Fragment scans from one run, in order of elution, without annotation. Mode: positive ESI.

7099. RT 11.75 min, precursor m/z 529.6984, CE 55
#Peak m/z|Height
179.0859|1.00
178.0778|0.66
211.9366|0.39
66.0852|0.37
58.9417|0.36
145.8979|0.36
315.2638|0.35

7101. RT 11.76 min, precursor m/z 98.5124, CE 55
#Peak m/z|Height
55.0551|1.00
56.0139|0.61
55.0187|0.09
70.0658|0.07
56.0584|0.06
72.9378|0.04
53.0394|0.04
57.9356|0.03
56.0502|0.03
57.0456|0.03
53.0030|0.02
61.0036|0.02
65.9578|0.02

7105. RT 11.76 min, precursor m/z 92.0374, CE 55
#Peak m/z|Height
52.0191|1.00
89.0027|0.20
65.0393|0.16
60.9316|0.14
60.9102|0.11

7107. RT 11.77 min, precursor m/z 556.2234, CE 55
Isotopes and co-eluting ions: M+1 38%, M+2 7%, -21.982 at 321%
#Peak m/z|Height
179.0857|1.00
178.0779|0.57
95.0610|0.08
180.0889|0.06
112.0874|0.03
202.1346|0.02
304.8674|0.01

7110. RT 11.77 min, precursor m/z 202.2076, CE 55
#Peak m/z|Height
121.0434|1.00
124.9399|0.83
65.8894|0.77
128.0039|0.68
112.9513|0.64
115.1391|0.64

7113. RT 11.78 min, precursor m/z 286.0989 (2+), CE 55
#Peak m/z|Height
179.0859|1.00
178.0779|0.80
189.0548|0.75
207.0656|0.18
171.0442|0.17
171.0141|0.14
180.0892|0.11
215.0339|0.09
212.0709|0.08
202.1478|0.08
233.0449|0.08
273.0432|0.07
169.0286|0.07
241.0532|0.06
304.8707|0.06
155.0193|0.04
56.9657|0.03
187.0393|0.03
190.0582|0.02
153.0036|0.02
172.0137|0.02
238.0507|0.02
177.0701|0.02
259.0636|0.02
255.0333|0.02
153.0337|0.02
151.0184|0.01
71.6672|0.01

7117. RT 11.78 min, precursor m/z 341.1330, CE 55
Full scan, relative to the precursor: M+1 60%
#Peak m/z|Height
341.1326|1.00
339.1169|0.70
326.1092|0.57
93.0372|0.12
81.0704|0.05
75.0268|0.04
327.1127|0.04
325.1012|0.04
179.0857|0.03
313.1018|0.03
57.0707|0.03
178.0772|0.03
88.0763|0.02
315.1176|0.02
180.0894|0.02
130.0652|0.02
102.0916|0.02
338.1092|0.02
61.0055|0.02
69.0706|0.02
60.8871|0.02
146.1922|0.02
61.0021|0.02
65.9831|0.02
61.0190|0.02
64.8945|0.02
61.0308|0.02
136.8203|0.02

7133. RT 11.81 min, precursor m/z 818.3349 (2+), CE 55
#Peak m/z|Height
179.0858|1.00
178.0779|0.71
189.0548|0.50
171.0443|0.13
215.0341|0.12
207.0654|0.11
273.0435|0.10
180.0891|0.09
241.0538|0.09
212.0708|0.08
233.0448|0.07
253.0539|0.07
271.0643|0.06
337.1224|0.04
255.0330|0.03
259.0642|0.03
169.0287|0.03
291.0540|0.02
238.0502|0.02
177.0700|0.02
190.0585|0.01
393.1123|0.01
294.0804|0.01
230.0813|0.01
271.0279|0.01
197.0240|0.01
389.1201|0.01
176.0624|0.01

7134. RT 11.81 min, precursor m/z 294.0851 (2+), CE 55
#Peak m/z|Height
179.0859|1.00
178.0779|0.46
202.2128|0.17
304.8655|0.13
180.0889|0.11
130.0653|0.09
202.2009|0.08
204.0304|0.07
234.0905|0.06
72.0815|0.06
186.0197|0.06
168.0088|0.05
205.0652|0.04
165.0699|0.04
98.0605|0.04
304.8867|0.04
95.0498|0.04
70.0659|0.04
67.0549|0.04
68.7971|0.04
88.8472|0.04
74.6562|0.03
156.1506|0.03
365.6310|0.03
71.6091|0.03
77.8314|0.03
66.0786|0.03
177.0701|0.03

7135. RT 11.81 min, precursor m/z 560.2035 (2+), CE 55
#Peak m/z|Height
179.0860|1.00
178.0779|0.69
180.0894|0.33
353.0949|0.16
181.0926|0.12
187.0165|0.10
165.0702|0.07
169.0061|0.06
185.0008|0.05
205.0273|0.05
335.0843|0.04
228.0433|0.04
239.0156|0.03
182.0961|0.03
354.0983|0.03
268.9906|0.02
269.0262|0.02
95.0609|0.02
387.0836|0.02
117.9589|0.02
177.0702|0.01
399.0836|0.01
204.0304|0.01
271.0055|0.01
186.0198|0.01
223.0208|0.01
181.0649|0.01
241.0157|0.01

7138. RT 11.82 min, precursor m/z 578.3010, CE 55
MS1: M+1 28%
#Peak m/z|Height
179.0858|1.00
178.0779|0.24
72.0815|0.12
180.0893|0.11
98.0606|0.06
204.1677|0.04
55.0550|0.02
115.0869|0.02
304.8814|0.02
354.2439|0.01
537.9459|0.01
564.9225|0.01
146.8369|0.01
96.9852|0.01
74.9491|0.01

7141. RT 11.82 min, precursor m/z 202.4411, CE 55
#Peak m/z|Height
121.0433|1.00
119.0859|0.91
81.0707|0.78
83.0864|0.76
91.9937|0.66
147.1171|0.63

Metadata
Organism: Bacteroides thetaiotaomicron
Instrument: Thermo Q-Exactive HF
Method: Fmoc-derivatization-LC-HRMS
Treatment: 13C-labelled inulin tracer
Material: microbial cells
Strain: ATCC 29148
Time: 24 h
This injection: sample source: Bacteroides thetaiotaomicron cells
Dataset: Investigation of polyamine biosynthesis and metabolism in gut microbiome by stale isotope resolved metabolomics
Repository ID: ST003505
